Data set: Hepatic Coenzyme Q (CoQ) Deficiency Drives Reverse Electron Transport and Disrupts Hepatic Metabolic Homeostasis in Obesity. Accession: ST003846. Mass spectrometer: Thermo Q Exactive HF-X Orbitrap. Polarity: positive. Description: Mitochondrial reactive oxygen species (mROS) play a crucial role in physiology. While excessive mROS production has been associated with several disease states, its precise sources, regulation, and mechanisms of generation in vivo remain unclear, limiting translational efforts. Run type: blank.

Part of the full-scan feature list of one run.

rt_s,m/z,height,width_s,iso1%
627,102.034,9.2e3,23,-
627,283.045,8.0e3,12,-
629,257.073,9.9e3,50,-
629,101.108,7.9e3,15,-
630,152.107,1.2e4,22,-
630,151.087,1.0e4,60,-
630,157.029,9.5e3,17,-
630,222.055,7.5e3,30,-
632,244.191,1.2e4,48,-
632,181.982,9.5e3,42,-
632,274.894,8.3e3,17,-
633,293.209,1.1e4,23,-
633,368.841,1.1e4,10,-
633,234.197,9.6e3,9,-
633,255.981,7.7e3,7,-
635,195.074,1.7e4,36,-
635,121.029,1.1e4,35,-
635,146.948,8.3e3,31,-
636,152.949,1.7e4,180,-
636,133.080,1.3e4,46,-
636,120.012,1.2e4,10,-
636,252.207,9.6e3,24,-
636,148.112,9.2e3,21,-
638,424.865,1.1e4,16,-
638,279.942,1.0e4,29,-
638,284.207,1.0e4,29,-
638,95.061,1.0e4,43,-
638,239.089,8.8e3,12,-
639,127.076,1.0e4,71,-
639,222.079,1.0e4,12,-
639,210.110,9.9e3,15,-
639,143.118,9.3e3,31,-
639,183.102,8.9e3,6,-
639,263.985,8.8e3,27,-
639,236.212,7.5e3,10,-
641,336.153,1.4e4,44,-
641,188.958,1.0e4,10,-
642,195.018,1.1e4,33,-
642,186.058,9.8e3,21,-
642,117.091,9.2e3,22,-
